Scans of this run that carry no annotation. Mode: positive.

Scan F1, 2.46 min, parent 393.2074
strong (>30%): 393.208
medium (5-30%): 120.080 123.083 125.067 136.074 146.064 149.022 169.133 175.118 197.016 199.175 209.095 240.130 329.173

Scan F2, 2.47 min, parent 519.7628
strong (>30%): 120.080 129.101 141.066 159.076 198.086
medium (5-30%): 131.080 145.060 153.065 207.112 214.082 216.096 232.091 259.138 276.170

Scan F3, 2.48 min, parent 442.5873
strong (>30%): 129.101 143.116 157.132 169.096 175.116 185.054
medium (5-30%): 130.086 140.034 143.044 168.075 195.041 230.077 280.128 359.240

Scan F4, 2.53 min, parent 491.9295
strong (>30%): 129.102 244.164
medium (5-30%): 130.084 147.111 153.103 157.059 171.111 186.122 187.106 203.065 283.139 370.168 396.220 414.231

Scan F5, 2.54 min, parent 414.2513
strong (>30%): 157.096 173.127 175.117 184.074 185.093 199.180 209.094
medium (5-30%): 120.079 129.103 167.081 174.134 210.122 227.062 279.101

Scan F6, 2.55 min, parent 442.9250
strong (>30%): 129.101 189.086 217.081 248.159 344.191 441.243
medium (5-30%): 130.086 147.112 169.133 197.127 215.138 326.181 330.166 345.194

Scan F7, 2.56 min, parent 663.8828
strong (>30%): 129.101 147.113 155.112 182.127 200.137 230.127 248.157 510.288 622.032 663.882
medium (5-30%): 130.086 173.091 329.189 356.157

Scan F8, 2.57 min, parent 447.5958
strong (>30%): 129.102 217.079 248.158 358.206
medium (5-30%): 130.085 159.089 189.084 215.137 221.123 298.138 330.167 330.214 359.209 361.248

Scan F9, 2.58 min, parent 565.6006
strong (>30%): 129.101 213.086
medium (5-30%): 102.054 120.078 130.086 147.111 185.091 215.137 226.118 240.132 244.128 262.138 344.126 409.206

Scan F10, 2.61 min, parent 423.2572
strong (>30%): 129.102 147.112 173.127 201.123 260.196 272.159
medium (5-30%): 117.064 130.086 145.059 157.133 244.127 331.233 343.197 402.271

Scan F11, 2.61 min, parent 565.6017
strong (>30%): 129.102
medium (5-30%): 120.079 130.086 147.111 185.091 213.086 219.078 226.116 240.133 244.128 251.148 262.139 344.123 409.206

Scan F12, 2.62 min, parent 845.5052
strong (>30%): 845.505
medium (5-30%): 129.102 244.131 256.164 272.158 331.232 402.270 416.211 416.245 444.245 515.285 515.345 586.308 602.385

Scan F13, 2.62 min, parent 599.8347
strong (>30%): 127.085 155.080 169.133 198.087 217.081 240.098 248.160 252.132 330.166 361.241 413.201 492.290 492.792 526.288

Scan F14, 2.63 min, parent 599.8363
strong (>30%): 127.086 155.080 169.134 185.093 198.085 240.099 248.165 284.161 330.164 413.201 492.293 492.792 498.283 526.283

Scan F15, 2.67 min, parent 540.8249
strong (>30%): 120.082 129.101 147.074 157.096 183.148
medium (5-30%): 130.049 147.113 171.074 187.105 193.084 200.101 313.160 343.690 469.285

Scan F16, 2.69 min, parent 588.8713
strong (>30%): 129.101 130.086 147.112 167.114 169.133 197.128 260.194 325.188 470.332 493.314 539.336 539.838
medium (5-30%): 294.180 540.337

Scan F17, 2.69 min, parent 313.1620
strong (>30%): 133.065 181.082 183.063 313.160
medium (5-30%): 121.079 123.041 125.020 177.050 184.070 195.097 199.129 207.990 238.006 255.119

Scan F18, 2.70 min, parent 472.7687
strong (>30%): 120.080 129.102 158.092 169.133 242.149 271.171 428.262 429.261 446.260
medium (5-30%): 101.070 173.129 175.117 231.113 232.139

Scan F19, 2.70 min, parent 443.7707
strong (>30%): 129.102 147.112 172.072 173.128 185.129 201.122 260.195 272.161 331.228
medium (5-30%): 139.008 273.162 283.164 309.162 344.193

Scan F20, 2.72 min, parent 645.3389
strong (>30%): 155.080 156.010 175.115 217.131 242.111 245.127 285.018 329.149 341.151 343.169 361.180 460.210 521.261
medium (5-30%): 432.220

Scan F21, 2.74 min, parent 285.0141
strong (>30%): 108.041 156.007
medium (5-30%): 92.046 109.044 130.012 157.009
weak (<5%): 158.002

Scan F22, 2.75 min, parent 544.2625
strong (>30%): 120.077 129.098 130.080 147.108 156.006 158.091 199.101 203.112 248.153 267.109 285.011 349.196 446.246 447.248

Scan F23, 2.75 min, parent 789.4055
strong (>30%): 789.402
medium (5-30%): 156.005 175.113 177.025 211.141 285.012 287.010 287.136 300.157 356.150 374.170 455.222 456.228 546.280

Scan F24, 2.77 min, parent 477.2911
strong (>30%): 155.077 199.174 227.168 284.117 307.669 397.195
medium (5-30%): 156.006 162.018 187.066 197.118 200.179 218.142 243.128 468.233

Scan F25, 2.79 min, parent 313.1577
strong (>30%): 205.036
medium (5-30%): 114.088 123.076 131.082 132.958 133.060 170.067 202.102 206.038 235.039 239.125 253.139 284.991 311.176

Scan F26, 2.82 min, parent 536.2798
strong (>30%): 120.080 206.099 248.160 251.120 446.259
medium (5-30%): 104.052 171.112 181.097 233.164 252.124 279.116 282.144 349.205 447.261

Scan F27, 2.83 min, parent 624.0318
strong (>30%): 622.028
medium (5-30%): 540.004
weak (<5%): 477.987

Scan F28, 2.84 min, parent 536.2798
strong (>30%): 120.080 206.098 248.159 251.120 446.257
medium (5-30%): 104.052 129.101 147.112 181.096 230.149 252.124 279.117 282.145 349.205

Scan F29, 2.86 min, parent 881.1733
strong (>30%): 129.101 141.099 157.097 169.097 197.129 270.145 328.194 454.276 531.821 608.855 609.359 625.373 654.355 684.422

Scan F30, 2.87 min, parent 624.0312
strong (>30%): 622.029
medium (5-30%): 477.988 540.005
weak (<5%): 558.014

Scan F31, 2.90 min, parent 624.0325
strong (>30%): 622.029
medium (5-30%): 540.005
weak (<5%): 477.988

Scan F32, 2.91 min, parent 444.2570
strong (>30%): 145.049 202.106
medium (5-30%): 123.114 179.018 181.080 183.065 200.142 203.110 244.154 245.074 261.155 284.185 285.128 444.258

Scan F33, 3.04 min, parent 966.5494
strong (>30%): 183.104 185.120 201.112 244.154 296.183 314.194 357.232 385.223 513.280 570.299 609.302 966.550
medium (5-30%): 413.199 524.260

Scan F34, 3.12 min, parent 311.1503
strong (>30%): 109.044 116.049 234.070 247.077 262.101
medium (5-30%): 110.048 166.063 221.061 227.071 242.094 250.101 263.103 293.143 311.152

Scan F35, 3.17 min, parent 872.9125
strong (>30%): 175.088 203.084 260.106 345.194 373.188
medium (5-30%): 143.117 175.118 329.148 346.201 391.144 451.228 564.311 793.381 872.909

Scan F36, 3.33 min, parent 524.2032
strong (>30%): 145.062 177.031 185.082 218.061 236.074 238.086 249.092 274.123 292.135 339.139 377.151
medium (5-30%): 192.047 216.111 219.064

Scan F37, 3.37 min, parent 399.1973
strong (>30%): 204.031 206.027 220.027
medium (5-30%): 115.959 117.959 169.062 185.056 205.034 207.033 221.026 222.023 267.995 269.126 269.993

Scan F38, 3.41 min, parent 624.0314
strong (>30%): 622.028
medium (5-30%): 477.988 540.004

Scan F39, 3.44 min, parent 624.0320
strong (>30%): 622.028
medium (5-30%): 540.005
weak (<5%): 477.988

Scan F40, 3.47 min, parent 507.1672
strong (>30%): 133.063 189.021 207.030 225.042 243.053
medium (5-30%): 134.066 266.171 282.069 283.077 284.087 300.079 339.088 357.099 375.109

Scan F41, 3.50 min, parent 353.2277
strong (>30%): 353.226
medium (5-30%): 109.101 119.043 126.123 133.065 134.078 135.117 141.065 208.992 225.117 257.102 277.139 307.202 315.188

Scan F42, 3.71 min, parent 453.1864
strong (>30%): 453.187
medium (5-30%): 99.042 123.039 146.076 161.912 184.993 194.086 195.106 199.027 203.057 237.149 265.066 300.088 341.239

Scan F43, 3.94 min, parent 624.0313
strong (>30%): 622.029
medium (5-30%): 540.005
weak (<5%): 477.987 558.014

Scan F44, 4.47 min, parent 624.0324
strong (>30%): 622.029
medium (5-30%): 477.988 540.005
weak (<5%): 393.970 558.014

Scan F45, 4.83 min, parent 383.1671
strong (>30%): 175.014 331.129
medium (5-30%): 123.043 136.931 137.052 141.001 144.034 159.009 159.862 181.023 227.046 231.076 275.066 295.193

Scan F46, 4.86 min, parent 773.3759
strong (>30%): 331.130 387.192
medium (5-30%): 175.014 275.066 332.132 388.195
weak (<5%): 231.077

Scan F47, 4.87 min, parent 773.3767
strong (>30%): 331.129 387.191
medium (5-30%): 175.014 231.076 275.068 332.132 388.194

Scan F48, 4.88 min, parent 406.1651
strong (>30%): 175.014 231.078 331.129
medium (5-30%): 176.018 227.044 243.060 253.053 258.905 275.068 283.100 332.134 333.132 387.192 388.193

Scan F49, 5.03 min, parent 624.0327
strong (>30%): 622.028
medium (5-30%): 477.987 540.004
weak (<5%): 558.014

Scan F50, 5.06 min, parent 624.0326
strong (>30%): 622.029
medium (5-30%): 540.004
weak (<5%): 477.988 558.015

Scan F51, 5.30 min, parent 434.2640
strong (>30%): 119.087 135.077 303.116
medium (5-30%): 119.111 120.995 152.049 163.017 171.125 193.085 230.092 276.038 353.204 369.194 373.135

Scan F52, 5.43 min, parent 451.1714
strong (>30%): 451.169
medium (5-30%): 151.148 181.090 267.135 268.130 280.257 282.271 311.257 312.265 367.173
weak (<5%): 184.073 258.055 303.929 449.233

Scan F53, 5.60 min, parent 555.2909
strong (>30%): 155.009 184.072 313.271
medium (5-30%): 61.895 98.985 140.068 151.143 165.090 203.103 239.240 243.027 265.102 271.107 317.059

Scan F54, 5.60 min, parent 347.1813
strong (>30%): 347.180
medium (5-30%): 121.102 124.122 136.928 149.056 154.936 197.099 248.102 261.943 290.121 291.121 316.995 335.004 337.217

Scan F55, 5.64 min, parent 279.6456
strong (>30%): 104.107 124.998 136.929 154.939 162.945 180.955 184.072
medium (5-30%): 98.982 112.991 118.920 166.061 185.076 192.954 198.972

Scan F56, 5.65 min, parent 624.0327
strong (>30%): 622.028
medium (5-30%): 477.987 540.004 558.014

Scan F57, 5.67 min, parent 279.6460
strong (>30%): 104.106 112.991 118.920 136.930 162.946 180.956 184.072
medium (5-30%): 125.000 154.941 166.062 172.949 192.955 198.965 210.968

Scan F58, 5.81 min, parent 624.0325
strong (>30%): 622.028
medium (5-30%): 540.004
weak (<5%): 477.987

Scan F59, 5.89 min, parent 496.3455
strong (>30%): 104.108 184.076 496.342
medium (5-30%): 125.000 166.062 185.077 258.110 313.274 478.329 479.332
weak (<5%): 105.110

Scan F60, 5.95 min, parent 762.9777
strong (>30%): 104.107 459.247 518.320
medium (5-30%): 105.109 184.073 460.253 478.324 479.328 486.272 496.341 515.313 515.813 519.325 762.970

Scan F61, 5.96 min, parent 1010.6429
strong (>30%): 459.245 496.337 518.319
medium (5-30%): 104.107 184.072 313.271 339.290 365.266 366.266 497.340 498.360 506.288 519.323 528.278

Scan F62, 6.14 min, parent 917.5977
strong (>30%): 339.289 438.297 480.308
medium (5-30%): 266.283 284.295 308.294 340.292 419.253 420.285 439.299 462.296 463.299 481.311 482.312

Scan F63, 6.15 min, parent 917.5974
strong (>30%): 339.289 438.297 480.308
medium (5-30%): 155.010 266.284 284.293 308.293 340.292 419.255 420.283 439.300 462.297 463.300 481.310

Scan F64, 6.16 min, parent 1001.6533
strong (>30%): 522.355
medium (5-30%): 104.107 184.073 523.358
weak (<5%): 504.345 524.359

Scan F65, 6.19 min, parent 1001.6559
strong (>30%): 522.355
medium (5-30%): 104.106 184.073 480.344 523.358
weak (<5%): 504.344 524.360

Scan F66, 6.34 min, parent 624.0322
strong (>30%): 622.028
medium (5-30%): 477.987 540.004
weak (<5%): 393.970 558.015

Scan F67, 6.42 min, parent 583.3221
strong (>30%): 155.010 184.074 341.304
medium (5-30%): 98.983 157.014 267.266 317.063 318.063 342.307 421.269 429.332 581.360
weak (<5%): 243.026 317.206

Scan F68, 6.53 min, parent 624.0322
strong (>30%): 622.029
medium (5-30%): 477.987 540.005
weak (<5%): 558.013

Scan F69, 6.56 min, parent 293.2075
strong (>30%): 161.096
medium (5-30%): 133.096 138.963 151.111 159.076 160.119 162.096 163.110 175.115 179.108 199.030 221.120 233.197 259.068

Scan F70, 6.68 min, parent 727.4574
strong (>30%): 727.458
weak (<5%): 133.089 140.068 184.074 227.078 267.165 291.253 304.234 305.001 321.243 378.012 493.179 493.380 526.273

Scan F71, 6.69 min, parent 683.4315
strong (>30%): 683.432
weak (<5%): 166.074 184.073 185.078 204.155 235.173 288.146 293.245 336.232 375.202 419.191 567.323 622.024 674.360

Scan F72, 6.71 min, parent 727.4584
strong (>30%): 727.459
medium (5-30%): 184.073
weak (<5%): 135.084 243.126 247.210 257.133 374.242 395.157 455.152 477.229 501.719 505.392 508.729 623.024

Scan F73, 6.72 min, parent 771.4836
strong (>30%): 771.482
medium (5-30%): 184.072 341.307 511.364
weak (<5%): 125.059 135.118 226.159 235.140 278.163 317.064 342.304 345.207 482.323 709.379

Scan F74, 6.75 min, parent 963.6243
strong (>30%): 341.299 482.316
medium (5-30%): 216.059 310.305 342.302 421.264 464.305 465.308 483.319
weak (<5%): 484.319

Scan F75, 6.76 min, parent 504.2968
strong (>30%): 341.299 461.255 462.257
medium (5-30%): 120.963 136.927 194.998 290.928 308.939 342.302 381.292 443.245 459.207 477.222 504.296

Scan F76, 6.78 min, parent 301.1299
strong (>30%): 136.926 184.066 192.948
medium (5-30%): 104.103 112.985 118.915 124.993 137.003 154.935 162.941 180.954 210.962 228.968 301.130

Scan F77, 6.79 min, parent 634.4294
strong (>30%): 133.081 184.065 247.196 291.221
medium (5-30%): 121.060 147.075 163.104 165.084 177.105 209.105 292.225 335.245 491.262 617.399

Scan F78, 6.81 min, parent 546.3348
strong (>30%): 104.103 487.262
medium (5-30%): 146.976 247.197 341.293 488.266 489.268 546.336
weak (<5%): 184.066 291.223

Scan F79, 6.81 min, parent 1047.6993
strong (>30%): 524.354
medium (5-30%): 104.103 184.067 525.356 1047.698
weak (<5%): 506.342 526.357

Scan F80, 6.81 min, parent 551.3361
strong (>30%): 551.336
medium (5-30%): 184.067 367.308 368.312
weak (<5%): 104.103 155.006 173.015 199.087 281.999 293.273 380.301 465.228 506.342 525.353

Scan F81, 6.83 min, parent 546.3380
strong (>30%): 104.103 487.266
medium (5-30%): 133.082 146.977 165.085 247.200 291.223 341.296 488.270 546.339
weak (<5%): 121.062 147.075 403.220 489.273

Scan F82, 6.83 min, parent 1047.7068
strong (>30%): 524.357
medium (5-30%): 104.104 184.068 506.345 525.359 526.361 1047.703

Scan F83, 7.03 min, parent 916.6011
strong (>30%): 466.328
medium (5-30%): 294.314 295.319 312.323 392.293 448.315 449.321 467.331
weak (<5%): 313.329 468.331

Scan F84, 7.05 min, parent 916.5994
strong (>30%): 466.328
medium (5-30%): 155.008 294.314 295.320 312.324 448.316 449.319 467.330 468.329
weak (<5%): 184.071 392.293 466.420

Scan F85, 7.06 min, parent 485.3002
strong (>30%): 176.992 445.268
medium (5-30%): 154.940 192.957 210.964 252.919 294.308 312.323 341.301 342.310 365.305 446.275 460.708 461.233

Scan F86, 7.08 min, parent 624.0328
strong (>30%): 622.029
medium (5-30%): 477.989 540.005 558.014
weak (<5%): 393.970

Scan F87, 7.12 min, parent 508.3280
strong (>30%): 104.103 124.995 166.058 181.020 184.069 240.095 336.321 341.295 355.222 367.311 368.313 369.284 508.326
medium (5-30%): 109.100

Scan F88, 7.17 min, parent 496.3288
strong (>30%): 184.067 355.314
medium (5-30%): 104.102 137.096 219.131 258.098 283.169 321.199 324.313 339.214 357.227 413.307 436.095 496.329

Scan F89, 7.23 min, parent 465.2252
strong (>30%): 465.225
medium (5-30%): 161.092 294.306 295.314 312.318 379.222 392.279 409.165 410.173 463.288
weak (<5%): 123.120 184.084 321.233 333.126

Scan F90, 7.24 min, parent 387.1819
strong (>30%): 119.082 175.012 331.121
medium (5-30%): 107.080 133.057 135.077 161.094 176.017 192.962 215.987 228.044 244.128 275.061 332.116

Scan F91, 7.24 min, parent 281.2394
strong (>30%): 149.020
medium (5-30%): 109.095 118.915 121.026 135.116 139.107 143.083 150.022 167.027 175.892 230.068 230.965 237.870 255.088

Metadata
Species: Homo sapiens
Instrument: maXis
Preparation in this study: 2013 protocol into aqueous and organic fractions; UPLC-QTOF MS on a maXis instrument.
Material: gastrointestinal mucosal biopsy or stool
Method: organic extract, maXis
Dataset: Human dataset
